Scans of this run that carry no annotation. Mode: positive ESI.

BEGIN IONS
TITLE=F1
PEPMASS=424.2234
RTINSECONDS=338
424.2223 100
422.2704 13
421.2831 10
417.2056 10
394.7422 10
379.1798 11
363.1914 9
357.1456 11
353.2070 15
347.2338 10
257.1126 9
218.0610 24
200.0433 16
165.1722 11
END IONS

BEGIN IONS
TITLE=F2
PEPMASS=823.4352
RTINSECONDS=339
823.4412 26
764.4218 18
763.4158 30
703.4095 24
648.3363 46
647.3367 100
643.3842 16
587.3106 21
481.2317 15
480.2256 30
479.2304 17
478.2325 36
302.1522 16
178.0295 34
END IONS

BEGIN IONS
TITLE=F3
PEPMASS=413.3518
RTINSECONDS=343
413.3487 100
410.3793 5
388.8867 7
383.2653 12
343.2765 6
319.8819 5
317.2070 6
305.2029 6
294.1707 5
233.2007 11
193.1668 10
191.1570 8
140.9312 5
117.0971 5
END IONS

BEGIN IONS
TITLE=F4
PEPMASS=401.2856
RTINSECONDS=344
401.2856 100
398.2427 18
369.0358 12
357.1721 19
348.1799 12
347.6750 12
344.2239 13
341.2107 16
340.7440 11
336.9845 12
326.2064 13
254.1783 11
217.1330 14
173.1351 12
END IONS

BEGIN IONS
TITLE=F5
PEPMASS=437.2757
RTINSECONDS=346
437.2776 100
435.3140 4
419.1258 3
417.2132 2
416.1122 3
401.8558 3
381.0691 2
357.1703 4
351.1890 3
341.2065 4
321.0682 3
301.1738 3
280.1975 3
223.2137 3
END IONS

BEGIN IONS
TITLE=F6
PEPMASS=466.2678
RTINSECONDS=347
466.2688 100
464.2385 6
463.2815 3
446.7287 3
432.3581 4
426.3287 3
408.3473 6
384.2270 3
333.1269 3
325.2083 3
313.0837 3
295.1684 3
170.1565 5
169.1078 3
END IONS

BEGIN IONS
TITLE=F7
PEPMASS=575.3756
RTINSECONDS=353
575.3790 100
573.2430 6
524.7512 7
494.0021 6
458.3398 6
443.0007 6
422.9612 6
422.2165 7
334.1119 6
320.2255 8
286.1761 7
258.9123 6
212.0512 7
162.0953 8
END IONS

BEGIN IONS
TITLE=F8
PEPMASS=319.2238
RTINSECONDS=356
319.2241 100
317.2033 15
302.2157 11
301.2118 41
301.1716 15
287.1619 10
267.1531 9
247.1513 7
245.1154 7
231.1059 7
195.0567 10
146.0666 6
119.0869 7
117.0669 6
END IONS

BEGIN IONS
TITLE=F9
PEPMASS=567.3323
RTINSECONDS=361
567.3334 100
565.3349 14
536.3153 17
535.3063 35
342.1562 10
330.1408 10
329.1413 22
315.1895 18
311.1267 11
297.1135 53
280.1064 14
279.1882 11
279.1021 71
277.0881 19
END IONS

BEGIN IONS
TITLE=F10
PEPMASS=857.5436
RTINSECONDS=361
857.5424 26
853.5300 2
580.3618 5
579.3585 5
343.1228 2
303.1771 4
302.1766 11
301.1741 100
279.1886 3
END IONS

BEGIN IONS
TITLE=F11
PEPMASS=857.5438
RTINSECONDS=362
857.5444 70
855.5506 4
603.3819 8
599.3607 5
599.3157 5
580.3611 13
579.3622 23
574.3547 4
342.2111 5
303.1769 4
302.1754 27
301.1756 100
301.0235 4
279.1902 7
END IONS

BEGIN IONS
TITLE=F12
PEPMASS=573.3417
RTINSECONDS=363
573.3420 41
321.1906 13
321.1300 13
320.2024 12
319.2237 60
319.1309 16
318.2391 17
317.2070 19
317.1478 26
315.1896 18
301.1752 14
279.1920 100
265.1569 17
203.1103 15
END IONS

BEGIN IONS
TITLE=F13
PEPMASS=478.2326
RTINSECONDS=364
478.2333 100
476.2628 5
476.2180 5
364.1352 5
356.6878 4
348.0648 5
346.2773 5
291.0758 5
259.1013 5
191.1157 5
183.0848 6
166.1289 5
164.0651 6
145.1036 5
END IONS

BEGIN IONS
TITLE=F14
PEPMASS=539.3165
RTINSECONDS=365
539.3192 100
537.3513 10
537.3393 17
537.2788 27
536.3763 8
536.2561 11
411.2866 9
395.7704 8
301.1734 11
281.1299 9
280.1941 70
279.1921 57
249.1578 10
142.9371 11
END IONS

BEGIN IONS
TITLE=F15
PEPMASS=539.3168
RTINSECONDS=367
539.3171 100
536.2777 5
522.1642 5
509.4128 5
379.2900 10
360.2598 5
324.2212 5
298.9379 5
295.2021 5
281.1943 7
280.1940 16
279.1904 16
263.2052 5
213.1247 4
END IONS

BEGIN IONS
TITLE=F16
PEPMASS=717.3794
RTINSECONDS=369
717.3802 100
697.3345 10
600.2704 10
586.8147 10
557.3495 11
515.3091 12
464.2215 12
460.3130 12
424.2353 12
387.3461 10
342.2447 10
312.2320 12
301.1712 15
125.0703 10
END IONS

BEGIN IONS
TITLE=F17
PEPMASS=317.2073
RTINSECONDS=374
317.2077 100
315.2319 13
315.1919 19
299.1788 5
287.1668 6
279.1672 5
269.1531 8
265.1756 5
263.1258 6
237.0927 5
165.0123 5
131.0840 5
120.0881 5
109.1036 5
END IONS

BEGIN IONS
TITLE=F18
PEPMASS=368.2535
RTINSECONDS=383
368.2568 100
366.3414 4
366.2708 8
365.2697 8
349.3470 4
349.2160 11
330.6755 5
328.2046 7
327.2017 10
327.1618 4
313.1716 4
301.1775 13
291.1505 5
171.1065 4
END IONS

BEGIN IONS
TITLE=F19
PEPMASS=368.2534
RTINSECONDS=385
368.2557 100
366.2711 6
366.2149 4
365.2767 5
349.2110 10
348.2622 4
345.2042 3
344.1222 3
336.2444 3
327.2009 6
301.9161 3
301.1734 13
291.1036 3
290.1976 3
END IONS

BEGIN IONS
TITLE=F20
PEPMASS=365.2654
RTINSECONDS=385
365.2675 100
363.1421 25
349.2165 27
345.0717 19
333.1493 17
310.1295 17
309.0439 18
301.1782 26
287.1406 18
247.1707 19
224.0834 24
191.1078 17
123.0841 18
98.9744 17
END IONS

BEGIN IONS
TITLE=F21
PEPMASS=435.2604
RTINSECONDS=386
435.2622 100
433.2032 2
432.2321 4
371.2650 2
368.7153 2
366.2048 2
325.2119 3
314.1697 2
201.1611 3
161.0961 2
142.0868 2
131.0500 2
119.0937 4
107.0779 3
END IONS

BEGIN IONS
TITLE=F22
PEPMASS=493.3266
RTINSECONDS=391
493.3236 100
490.3636 15
401.2881 19
331.2829 47
314.2738 22
313.2739 60
240.2383 15
239.2364 34
215.1588 13
169.1693 18
165.1629 15
152.1174 10
128.9890 11
119.0824 10
END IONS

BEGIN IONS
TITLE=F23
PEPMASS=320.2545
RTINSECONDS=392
320.2566 100
318.2123 17
317.2071 4
302.2130 4
301.2181 3
296.6818 3
275.1513 11
275.0641 3
269.1591 3
266.2789 3
266.1443 6
180.9559 3
119.0892 3
107.0881 3
END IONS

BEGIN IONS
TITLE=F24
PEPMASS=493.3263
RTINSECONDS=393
493.3272 100
491.2370 69
490.2314 97
331.2833 45
313.2729 46
240.2377 16
239.2346 19
235.2145 14
215.1519 13
170.1763 9
169.1702 15
168.1437 10
149.9749 9
128.0609 9
END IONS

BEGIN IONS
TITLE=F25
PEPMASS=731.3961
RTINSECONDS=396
731.3975 100
729.4547 4
728.4576 11
727.4583 11
676.9999 4
633.3190 4
632.3397 5
631.3384 24
466.2210 4
292.2651 5
279.1887 4
186.0943 4
179.1045 4
107.0838 4
END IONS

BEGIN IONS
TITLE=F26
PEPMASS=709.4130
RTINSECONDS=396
709.4068 20
453.2751 19
452.3912 5
452.2755 71
355.2225 21
292.1800 6
286.1893 6
284.1819 15
259.1494 14
258.1486 100
237.1201 6
229.1065 6
141.1064 6
134.0978 5
END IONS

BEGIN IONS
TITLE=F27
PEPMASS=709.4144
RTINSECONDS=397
709.4178 14
481.8935 6
453.2760 28
452.2733 100
355.2204 12
352.2276 8
284.1815 12
261.1651 6
259.1511 33
258.1493 86
237.1585 6
229.1084 18
169.0971 9
134.1007 7
END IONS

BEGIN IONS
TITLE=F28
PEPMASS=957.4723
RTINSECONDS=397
493.2319 10
492.2297 30
491.2360 25
490.2327 100
END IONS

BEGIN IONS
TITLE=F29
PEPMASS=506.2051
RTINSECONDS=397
506.2050 100
504.3670 9
503.8219 9
493.6697 8
490.7685 9
460.1799 8
458.1966 8
455.2659 9
375.7027 8
365.7049 9
301.1682 11
274.8854 8
263.1018 15
228.1499 8
END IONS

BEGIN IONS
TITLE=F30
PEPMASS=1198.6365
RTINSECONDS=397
1148.5247 4
1141.2582 4
903.2382 5
734.4251 7
733.4107 6
732.4013 21
731.3979 61
493.2306 9
492.2263 42
491.2326 23
490.2307 100
489.9884 4
476.2303 4
318.1572 4
END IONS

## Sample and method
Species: Cyanobacteria
Instrument: maXis
Preparation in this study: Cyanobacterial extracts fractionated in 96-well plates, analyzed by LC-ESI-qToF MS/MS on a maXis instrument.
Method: LC-ESI-qToF MS/MS, maXis
Data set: Cyanobacteria
